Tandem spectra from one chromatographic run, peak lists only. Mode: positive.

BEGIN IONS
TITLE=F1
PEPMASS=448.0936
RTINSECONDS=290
237.061 3
363.249 3
375.154 3
385.233 3
407.108 3
408.089 4
410.097 3
410.127 5
412.126 4
430.067 3
442.187 3
445.071 28
446.065 100
448.093 30
END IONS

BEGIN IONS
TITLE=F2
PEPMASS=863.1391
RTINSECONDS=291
406.094 6
408.093 5
409.111 4
410.093 3
410.122 4
440.054 38
441.059 13
442.066 100
443.068 24
444.067 96
445.069 18
446.064 36
447.074 7
448.095 6
END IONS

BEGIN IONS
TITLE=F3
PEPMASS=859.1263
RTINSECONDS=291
263.881 2
363.830 2
406.094 6
420.068 2
437.179 3
440.055 53
441.058 13
441.982 2
442.065 100
443.068 15
444.066 51
445.071 9
446.072 9
617.685 2
END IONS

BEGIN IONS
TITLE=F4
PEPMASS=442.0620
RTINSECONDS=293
362.084 3
363.209 1
363.250 4
364.081 2
366.076 1
440.056 57
442.062 100
END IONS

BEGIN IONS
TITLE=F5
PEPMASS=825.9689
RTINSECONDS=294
406.099 13
408.097 15
410.107 11
440.055 58
441.060 16
442.060 100
443.054 27
444.062 26
446.029 10
446.070 21
458.050 13
469.235 11
505.176 9
825.967 46
END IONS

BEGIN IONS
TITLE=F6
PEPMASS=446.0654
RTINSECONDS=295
129.072 6
129.989 6
201.057 7
210.065 6
292.939 7
333.182 6
366.083 11
367.087 10
402.451 7
412.129 10
443.062 38
443.955 6
444.060 100
446.066 31
END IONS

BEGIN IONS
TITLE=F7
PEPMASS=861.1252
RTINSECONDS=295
134.020 2
339.808 2
377.188 3
440.054 70
441.060 21
442.056 100
443.059 16
443.932 3
444.063 55
444.157 3
445.066 11
446.066 16
505.485 2
774.024 3
END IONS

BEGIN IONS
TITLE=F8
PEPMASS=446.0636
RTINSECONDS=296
91.053 9
175.007 9
241.108 10
341.122 9
353.162 9
364.079 11
365.145 9
368.110 9
382.058 9
408.027 8
411.123 8
426.089 11
443.056 17
444.060 100
END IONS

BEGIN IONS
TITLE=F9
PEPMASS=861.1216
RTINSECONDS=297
384.131 9
420.815 8
434.101 8
435.180 8
440.053 76
441.057 25
442.057 100
443.057 41
444.057 43
445.063 16
446.065 21
446.098 22
480.066 8
745.320 9
END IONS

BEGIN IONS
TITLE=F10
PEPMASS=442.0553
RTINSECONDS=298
128.068 8
144.106 8
160.992 7
183.124 8
214.919 7
250.166 8
308.171 8
362.078 15
364.082 27
365.077 12
368.087 8
377.087 8
440.054 71
442.056 100
END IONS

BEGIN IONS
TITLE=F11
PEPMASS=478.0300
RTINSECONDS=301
392.169 2
403.078 2
440.053 4
442.055 5
444.069 2
457.041 2
476.032 69
478.031 100
END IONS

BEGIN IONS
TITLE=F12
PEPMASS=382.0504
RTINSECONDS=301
121.085 8
156.057 8
157.040 15
193.098 12
195.085 6
201.055 5
265.056 7
301.185 6
310.072 9
348.091 7
352.085 17
375.250 6
379.233 7
382.049 100
END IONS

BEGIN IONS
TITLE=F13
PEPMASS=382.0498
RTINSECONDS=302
127.027 7
155.085 7
156.053 7
168.092 6
181.045 8
215.064 7
216.122 8
229.055 7
229.079 10
235.018 6
239.118 8
310.080 9
352.084 15
382.051 100
END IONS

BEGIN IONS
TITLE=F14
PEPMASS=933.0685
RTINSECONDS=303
408.112 3
440.056 5
441.060 4
442.056 7
444.050 3
476.032 80
477.035 18
478.030 100
479.034 32
480.028 57
481.031 9
482.029 12
482.056 8
483.024 3
END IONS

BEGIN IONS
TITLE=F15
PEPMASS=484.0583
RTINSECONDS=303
198.063 5
211.081 5
365.148 9
366.709 5
408.098 12
442.187 5
445.069 5
446.088 11
448.078 11
480.033 7
481.025 17
482.024 100
482.055 67
484.058 45
END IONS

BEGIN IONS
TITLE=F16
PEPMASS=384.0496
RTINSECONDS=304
146.828 4
154.073 4
157.040 9
167.091 4
195.060 4
205.093 3
218.111 3
254.095 4
259.091 11
314.128 4
350.098 7
352.095 4
382.050 62
384.050 100
END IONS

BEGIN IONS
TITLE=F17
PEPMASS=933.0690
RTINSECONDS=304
440.059 5
442.053 3
444.050 2
444.078 2
476.033 64
477.035 20
478.029 100
479.033 20
480.028 36
481.030 6
482.026 13
482.059 7
484.058 2
END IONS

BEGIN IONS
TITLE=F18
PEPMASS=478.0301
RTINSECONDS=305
440.057 6
442.053 4
476.034 85
478.031 100
END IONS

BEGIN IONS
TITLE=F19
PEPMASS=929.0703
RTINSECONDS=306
440.055 7
442.053 6
476.033 91
477.036 16
478.029 100
479.033 15
480.028 21
481.030 3
482.028 2
482.067 2
END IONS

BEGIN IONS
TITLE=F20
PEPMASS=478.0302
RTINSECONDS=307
440.055 7
441.058 2
442.050 6
476.034 86
478.031 100
END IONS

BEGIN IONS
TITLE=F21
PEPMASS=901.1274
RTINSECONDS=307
193.020 8
410.114 10
442.063 8
444.085 25
446.092 44
447.090 10
448.100 39
450.108 10
476.033 59
477.036 24
478.029 100
479.032 31
480.032 37
481.034 8
END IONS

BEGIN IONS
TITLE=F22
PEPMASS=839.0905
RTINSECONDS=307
382.054 7
384.049 15
386.044 9
388.095 7
440.055 8
441.061 10
442.052 9
476.032 83
477.036 22
478.029 100
479.033 24
480.026 56
481.031 11
482.030 11
END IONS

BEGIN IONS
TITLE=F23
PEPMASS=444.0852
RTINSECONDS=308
138.095 14
178.085 10
192.092 11
253.225 11
348.094 14
365.151 11
368.100 13
399.677 11
408.111 21
409.110 11
410.109 30
441.760 11
442.066 34
444.085 100
END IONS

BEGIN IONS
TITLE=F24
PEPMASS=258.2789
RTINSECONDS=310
177.008 3
179.964 3
189.045 3
189.163 3
191.089 6
199.028 4
219.108 4
221.030 4
224.208 4
239.152 4
239.273 3
240.274 6
246.996 3
258.279 100
END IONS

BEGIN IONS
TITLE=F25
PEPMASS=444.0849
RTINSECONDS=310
109.104 8
110.064 10
128.063 10
136.081 8
206.015 9
221.107 8
326.114 8
372.132 18
387.129 9
408.111 27
410.105 17
441.061 12
442.054 37
444.084 100
END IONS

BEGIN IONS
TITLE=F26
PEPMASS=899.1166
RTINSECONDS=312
408.109 7
440.058 9
441.058 8
442.054 24
443.056 7
444.081 28
446.087 21
476.031 61
477.034 15
478.030 100
479.031 25
480.026 57
481.027 8
482.023 12
END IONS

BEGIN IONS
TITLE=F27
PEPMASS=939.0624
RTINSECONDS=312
411.130 4
442.050 4
444.047 6
476.029 15
477.037 8
478.029 47
479.032 13
480.026 100
481.029 30
482.025 34
483.027 10
484.027 4
484.072 7
516.015 3
END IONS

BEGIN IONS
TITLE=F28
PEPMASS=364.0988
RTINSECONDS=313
119.089 46
127.032 41
139.029 42
141.046 59
177.024 42
194.050 53
196.066 64
233.111 40
269.086 44
286.108 47
307.075 53
322.091 96
324.106 70
364.098 100
END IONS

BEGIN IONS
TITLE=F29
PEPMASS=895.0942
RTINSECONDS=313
410.108 3
440.054 25
442.053 29
443.057 3
444.078 10
445.087 4
446.083 4
476.031 100
477.034 17
478.029 89
479.031 23
480.025 41
481.029 6
482.033 6
END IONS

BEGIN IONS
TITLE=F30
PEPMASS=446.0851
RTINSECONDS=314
351.149 3
372.132 9
373.136 4
374.135 4
383.160 4
408.108 26
410.112 22
411.110 5
412.108 3
412.134 3
443.055 27
444.053 100
444.086 99
446.084 95
END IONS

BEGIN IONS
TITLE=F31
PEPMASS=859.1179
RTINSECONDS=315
246.237 2
293.763 2
408.116 2
438.029 2
440.055 92
441.057 28
441.245 2
442.053 100
443.056 18
444.054 26
445.055 9
445.086 5
446.092 8
END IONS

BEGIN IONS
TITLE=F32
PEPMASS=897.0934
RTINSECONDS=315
125.065 9
440.053 39
442.053 44
443.058 18
444.058 27
444.077 19
446.086 12
476.029 87
477.035 23
478.030 100
479.033 29
480.030 54
482.055 13
484.064 22
END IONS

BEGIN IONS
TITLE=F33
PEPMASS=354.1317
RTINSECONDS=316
151.872 8
193.130 10
222.099 9
227.071 8
229.290 9
230.023 9
238.006 9
263.232 8
279.325 10
316.141 13
317.144 9
317.314 9
352.117 66
354.136 100
END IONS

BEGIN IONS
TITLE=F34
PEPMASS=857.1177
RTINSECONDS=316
149.097 3
175.075 2
372.130 2
400.068 3
410.133 2
436.044 3
440.055 100
441.056 22
441.672 2
442.052 69
443.052 11
444.049 21
445.046 7
446.083 2
END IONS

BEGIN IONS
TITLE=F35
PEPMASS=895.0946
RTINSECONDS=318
440.056 35
441.062 8
442.051 46
443.055 7
444.051 8
445.048 5
446.088 3
476.031 97
477.034 19
478.028 100
479.032 20
480.025 41
481.029 10
482.032 9
END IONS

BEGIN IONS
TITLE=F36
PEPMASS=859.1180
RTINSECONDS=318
371.144 2
408.107 3
439.989 3
440.054 94
441.059 17
442.053 100
443.054 24
444.051 22
445.057 4
446.097 3
447.091 2
476.032 2
478.028 3
END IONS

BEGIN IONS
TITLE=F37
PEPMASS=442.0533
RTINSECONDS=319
440.057 100
442.055 97
END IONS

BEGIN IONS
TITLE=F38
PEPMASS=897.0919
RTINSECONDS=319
440.055 29
441.057 9
442.054 38
443.054 8
444.050 17
446.099 4
476.032 74
477.036 18
478.030 100
479.031 18
480.028 39
481.028 6
482.023 9
482.065 5
END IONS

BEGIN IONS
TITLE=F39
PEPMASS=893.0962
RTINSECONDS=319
440.054 47
441.059 8
442.052 30
443.059 7
444.051 7
476.032 100
477.034 18
478.030 83
479.032 23
480.026 21
481.031 5
482.025 3
END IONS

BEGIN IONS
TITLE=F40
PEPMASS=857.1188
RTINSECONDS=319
247.049 3
317.793 3
438.045 2
438.536 2
440.054 100
441.057 20
442.053 84
443.059 17
444.046 15
445.058 4
446.103 3
458.037 3
819.171 2
854.601 3
END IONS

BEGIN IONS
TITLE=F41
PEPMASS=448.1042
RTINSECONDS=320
106.071 11
122.100 11
152.079 11
365.141 15
410.128 31
410.182 10
411.136 16
412.126 24
445.058 16
445.945 12
446.052 20
446.100 71
446.153 11
448.100 100
END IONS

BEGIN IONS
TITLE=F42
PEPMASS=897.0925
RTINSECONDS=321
440.055 30
441.058 6
442.053 41
443.056 10
444.052 11
446.100 9
476.032 57
477.034 17
478.029 100
479.033 22
480.026 49
481.030 9
482.024 8
482.060 7
END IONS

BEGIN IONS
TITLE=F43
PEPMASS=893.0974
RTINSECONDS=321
440.054 43
441.060 12
442.052 25
443.057 7
444.042 4
446.106 3
476.031 100
477.034 19
478.030 78
479.037 10
480.027 23
481.022 3
482.023 4
482.054 5
END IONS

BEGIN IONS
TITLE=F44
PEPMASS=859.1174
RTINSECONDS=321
315.007 10
365.149 9
407.180 17
437.957 12
440.054 81
441.061 31
442.053 100
443.058 24
444.054 30
446.086 18
446.114 15
448.107 13
478.026 14
838.440 10
END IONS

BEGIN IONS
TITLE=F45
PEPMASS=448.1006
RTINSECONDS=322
139.055 4
352.099 5
371.154 3
374.152 4
410.061 4
410.128 26
411.124 4
412.124 17
413.128 5
414.123 10
445.059 4
445.165 3
446.100 100
448.100 99
END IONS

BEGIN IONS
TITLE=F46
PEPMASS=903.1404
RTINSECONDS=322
410.124 25
412.127 27
442.054 18
446.098 75
447.103 16
448.100 84
449.105 25
450.105 23
476.032 56
477.036 18
478.029 100
479.033 41
480.027 64
482.027 17
END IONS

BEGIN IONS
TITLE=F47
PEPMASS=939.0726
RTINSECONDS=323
442.054 10
444.055 3
476.031 14
477.035 11
478.030 89
479.033 34
480.027 100
481.027 27
482.024 34
483.023 10
483.060 5
484.025 9
484.057 8
486.064 3
END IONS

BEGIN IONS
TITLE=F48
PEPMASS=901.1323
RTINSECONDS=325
442.066 10
444.086 34
445.084 9
446.089 30
447.090 6
448.094 15
449.104 5
476.031 55
477.035 14
478.029 100
479.032 19
480.026 43
481.029 8
482.023 6
END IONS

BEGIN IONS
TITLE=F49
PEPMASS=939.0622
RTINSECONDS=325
440.060 3
442.052 5
444.050 8
476.032 11
477.034 4
478.029 68
479.032 27
480.026 100
481.029 31
482.025 39
483.028 9
484.023 6
484.066 3
514.019 4
END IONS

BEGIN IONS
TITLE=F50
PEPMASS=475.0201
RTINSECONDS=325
92.932 19
191.092 29
238.008 24
278.000 19
331.991 19
342.042 20
342.086 20
438.045 28
439.048 24
440.050 100
441.049 27
442.055 57
443.044 20
458.043 25
END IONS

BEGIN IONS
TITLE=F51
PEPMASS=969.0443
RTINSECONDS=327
476.032 60
477.030 18
478.028 96
479.034 21
480.025 58
482.021 21
512.011 61
513.006 24
514.007 100
515.012 39
515.074 13
516.007 39
517.015 23
517.998 16
END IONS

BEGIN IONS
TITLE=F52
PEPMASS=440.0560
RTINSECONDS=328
97.995 2
143.095 2
177.104 2
178.085 2
192.106 1
241.015 2
258.046 1
283.019 2
334.141 2
361.237 2
406.084 1
423.057 2
438.048 5
440.056 100
END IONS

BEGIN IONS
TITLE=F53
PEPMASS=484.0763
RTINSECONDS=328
383.151 4
410.119 6
412.123 6
446.022 4
446.099 30
448.097 22
449.104 4
450.090 7
481.030 4
481.263 4
482.021 11
482.079 73
482.146 5
484.075 100
END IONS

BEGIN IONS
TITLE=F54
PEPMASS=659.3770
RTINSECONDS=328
134.096 11
288.153 9
310.116 6
325.147 5
404.087 5
408.190 7
412.151 7
431.232 9
449.238 5
480.252 5
521.271 8
546.293 29
547.296 9
659.377 100
END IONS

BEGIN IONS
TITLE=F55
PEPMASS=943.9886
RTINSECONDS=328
446.105 30
448.095 15
450.097 11
478.030 28
479.025 11
480.025 18
482.076 44
483.082 13
484.028 11
484.075 100
485.079 29
486.071 28
488.063 13
516.003 13
END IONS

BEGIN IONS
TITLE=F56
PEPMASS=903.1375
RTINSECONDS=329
440.056 32
442.055 39
444.053 17
444.081 11
446.098 19
448.099 29
449.103 11
450.099 10
482.078 77
483.081 23
484.076 100
485.080 20
486.074 47
487.078 10
END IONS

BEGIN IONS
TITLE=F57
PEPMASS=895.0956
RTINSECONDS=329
440.055 100
441.056 25
442.054 36
444.043 18
446.099 32
447.100 20
476.030 67
477.035 30
478.029 91
479.031 20
480.022 52
482.079 99
483.082 21
484.076 27
END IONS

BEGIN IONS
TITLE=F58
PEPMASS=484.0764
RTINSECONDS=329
214.881 3
365.143 4
369.114 3
392.153 4
406.939 4
409.039 4
418.024 4
446.099 30
447.097 4
448.100 20
449.102 7
482.011 6
482.079 77
484.075 100
END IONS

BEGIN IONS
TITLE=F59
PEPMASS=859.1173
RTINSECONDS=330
440.056 100
441.058 19
442.054 77
443.056 14
444.051 20
445.053 3
446.085 4
END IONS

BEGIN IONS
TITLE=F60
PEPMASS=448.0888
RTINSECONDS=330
120.053 5
159.041 5
179.093 6
214.921 6
374.145 7
393.080 6
408.103 14
410.109 28
418.070 5
444.962 6
445.055 31
446.083 100
446.525 7
448.083 51
END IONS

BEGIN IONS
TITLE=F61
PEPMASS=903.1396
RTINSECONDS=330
440.054 36
441.059 8
442.053 32
444.051 10
446.103 15
447.108 7
448.099 28
450.097 8
482.080 64
483.081 15
484.076 100
485.080 21
486.073 39
487.076 13
END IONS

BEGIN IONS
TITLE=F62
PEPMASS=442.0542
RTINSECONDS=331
440.057 96
442.055 100
END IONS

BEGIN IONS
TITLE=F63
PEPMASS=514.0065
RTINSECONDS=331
346.128 18
418.068 22
439.040 14
440.055 78
444.058 15
446.100 19
448.061 14
476.033 37
477.024 21
478.030 68
479.029 17
480.024 41
512.007 93
514.005 100
END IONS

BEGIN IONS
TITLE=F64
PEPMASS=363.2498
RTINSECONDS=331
103.011 6
108.998 6
125.016 6
141.050 7
186.960 6
190.869 5
194.047 10
236.060 6
295.998 6
346.247 5
358.680 8
361.121 6
361.235 29
363.250 100
END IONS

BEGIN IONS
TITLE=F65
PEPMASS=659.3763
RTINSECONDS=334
242.280 3
288.154 3
328.123 5
408.193 4
423.083 3
431.232 3
432.233 3
509.273 3
521.272 3
537.266 8
538.266 5
546.291 21
547.298 6
659.376 100
END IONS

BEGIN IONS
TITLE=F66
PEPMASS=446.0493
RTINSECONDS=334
236.014 3
409.046 2
443.056 32
444.051 100
446.046 18
END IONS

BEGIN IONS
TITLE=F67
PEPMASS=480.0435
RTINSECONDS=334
236.015 9
400.043 39
401.043 9
402.075 10
432.659 9
439.040 12
440.041 12
441.032 10
445.083 8
446.103 42
447.108 9
448.101 23
478.045 62
480.042 100
END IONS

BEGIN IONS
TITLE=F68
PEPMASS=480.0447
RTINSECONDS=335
144.073 7
157.039 9
236.016 10
323.076 7
400.040 11
400.072 7
401.042 11
402.040 10
423.074 9
439.049 9
440.045 12
446.105 26
478.046 61
480.045 100
END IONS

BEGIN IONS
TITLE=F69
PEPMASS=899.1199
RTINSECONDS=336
440.055 82
441.057 21
442.054 73
444.055 28
446.101 31
448.099 20
478.047 53
479.051 16
480.045 100
481.047 23
482.077 81
483.080 17
484.077 82
486.074 26
END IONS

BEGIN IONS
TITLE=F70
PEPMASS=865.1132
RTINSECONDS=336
410.126 5
412.122 6
440.054 39
441.057 12
442.053 100
443.055 32
444.051 65
445.056 18
446.051 11
446.101 17
447.101 3
448.100 18
449.103 2
450.098 4
END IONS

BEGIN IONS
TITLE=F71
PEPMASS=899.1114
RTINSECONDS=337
440.055 27
441.060 9
442.051 38
443.056 8
444.052 18
446.102 10
448.099 7
478.046 53
479.050 10
480.044 100
481.048 16
482.042 29
484.040 9
484.069 9
END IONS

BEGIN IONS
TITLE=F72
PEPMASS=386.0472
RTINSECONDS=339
89.094 5
136.990 4
233.115 4
279.098 5
314.125 14
315.125 8
349.163 6
350.102 23
351.106 11
352.109 9
353.120 6
383.053 11
384.046 100
386.045 53
END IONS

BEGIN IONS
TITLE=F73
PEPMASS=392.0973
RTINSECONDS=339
145.066 17
157.040 29
228.041 21
236.061 18
316.132 17
317.140 20
332.873 18
333.058 25
352.106 20
354.129 52
355.127 36
356.140 68
389.094 21
390.108 100
END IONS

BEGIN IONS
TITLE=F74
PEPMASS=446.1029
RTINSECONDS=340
200.992 3
324.085 3
368.110 5
370.130 3
371.128 5
407.112 5
409.102 4
410.126 25
411.129 5
412.118 14
413.120 3
443.068 4
444.062 8
446.103 100
END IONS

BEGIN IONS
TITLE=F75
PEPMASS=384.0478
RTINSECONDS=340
65.073 3
95.089 3
127.035 3
265.247 3
287.146 3
309.244 3
314.128 9
340.164 3
343.140 3
348.105 3
350.105 19
351.108 6
382.050 74
384.048 100
END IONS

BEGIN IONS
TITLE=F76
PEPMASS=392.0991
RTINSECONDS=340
91.053 9
98.994 10
131.092 11
175.149 11
305.024 10
315.192 12
316.125 14
352.113 25
353.131 12
354.128 40
355.125 14
356.129 16
357.139 10
390.107 100
END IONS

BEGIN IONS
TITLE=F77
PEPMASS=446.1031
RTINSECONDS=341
366.099 2
368.111 1
370.125 1
382.048 1
398.014 1
408.109 1
410.126 27
411.130 5
412.124 11
413.127 2
414.118 1
443.060 2
444.069 3
446.104 100
END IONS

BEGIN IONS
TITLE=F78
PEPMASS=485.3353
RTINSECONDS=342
97.002 2
157.869 2
162.949 3
372.201 2
372.252 53
373.254 15
374.258 3
385.277 2
386.083 2
446.103 2
448.107 3
482.046 7
483.048 5
485.335 100
END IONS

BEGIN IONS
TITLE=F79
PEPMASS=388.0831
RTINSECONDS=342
123.116 5
257.069 5
314.131 21
315.134 5
316.129 15
350.103 31
351.108 13
352.109 40
353.123 11
354.127 18
385.057 7
386.050 53
386.185 4
388.080 100
END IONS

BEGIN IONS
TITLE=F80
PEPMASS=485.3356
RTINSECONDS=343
372.251 54
373.254 10
374.266 3
384.042 1
385.284 1
388.084 1
407.128 1
421.230 1
444.020 1
447.095 1
448.099 3
482.077 3
483.061 2
485.336 100
END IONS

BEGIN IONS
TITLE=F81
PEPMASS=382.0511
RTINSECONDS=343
97.061 2
97.995 2
116.967 2
163.953 2
166.049 2
264.104 2
312.117 2
315.198 2
329.089 2
339.283 2
345.069 2
350.106 3
364.871 2
382.052 100
END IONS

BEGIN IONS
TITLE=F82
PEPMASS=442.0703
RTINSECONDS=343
165.073 7
193.100 8
320.060 9
341.122 8
362.069 39
364.062 15
364.098 13
365.101 7
366.105 20
368.114 10
409.126 7
410.134 7
440.064 8
442.070 100
END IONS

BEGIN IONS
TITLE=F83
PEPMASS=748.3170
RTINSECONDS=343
352.115 21
382.049 74
384.051 97
385.052 26
386.076 88
387.075 15
388.086 100
389.081 21
390.094 44
391.099 15
392.108 23
507.197 16
663.261 23
748.316 75
END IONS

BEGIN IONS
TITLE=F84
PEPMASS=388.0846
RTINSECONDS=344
181.104 6
204.244 5
314.127 36
315.130 8
316.141 13
350.104 34
351.105 12
352.113 74
353.116 13
354.125 28
355.130 10
385.058 7
386.073 91
388.087 100
END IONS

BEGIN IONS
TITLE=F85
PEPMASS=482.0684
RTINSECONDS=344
122.097 5
369.216 3
372.251 100
373.252 6
382.049 6
383.053 4
444.029 4
444.075 4
446.100 7
448.097 11
463.348 12
479.009 6
480.060 39
482.064 46
END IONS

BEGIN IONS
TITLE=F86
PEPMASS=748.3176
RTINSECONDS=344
352.119 22
382.049 55
383.058 14
384.049 100
385.055 15
386.075 55
387.056 14
387.069 16
388.086 59
389.081 17
390.093 55
392.101 15
663.266 22
748.318 45
END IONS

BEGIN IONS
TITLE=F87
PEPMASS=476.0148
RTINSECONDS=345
125.016 5
138.093 5
286.115 6
304.225 7
309.170 11
349.086 7
385.352 7
402.060 7
421.233 6
440.994 5
442.071 7
473.001 7
474.016 99
476.014 100
END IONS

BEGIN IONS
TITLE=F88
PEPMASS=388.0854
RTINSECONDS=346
165.073 4
280.348 3
314.127 15
316.142 23
317.145 4
318.144 6
350.105 23
351.100 6
352.111 28
353.115 8
354.121 13
385.059 4
386.077 58
388.086 100
END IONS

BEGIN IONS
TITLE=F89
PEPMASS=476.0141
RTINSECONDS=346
196.087 4
218.049 4
327.182 4
367.060 4
369.225 4
426.083 4
433.222 4
441.050 4
442.066 6
444.066 6
458.032 6
462.884 4
474.016 48
476.013 100
END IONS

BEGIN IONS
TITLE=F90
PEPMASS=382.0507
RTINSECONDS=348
158.079 22
177.992 18
216.933 22
229.139 22
248.073 19
281.101 22
311.116 23
330.118 38
349.264 18
349.670 18
366.111 30
379.243 18
380.247 25
382.051 100
END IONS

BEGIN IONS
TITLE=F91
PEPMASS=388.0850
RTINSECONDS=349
133.068 4
314.129 16
315.130 12
316.144 49
317.173 5
318.136 10
329.031 5
350.099 33
351.115 7
352.107 23
353.104 5
354.108 14
386.079 56
388.089 100
END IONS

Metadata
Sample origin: Cyanobacteria
Mass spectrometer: maXis
Preparation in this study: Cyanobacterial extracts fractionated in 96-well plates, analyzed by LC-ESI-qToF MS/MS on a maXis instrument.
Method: LC-ESI-qToF MS/MS, maXis
Title: Cyanobacteria
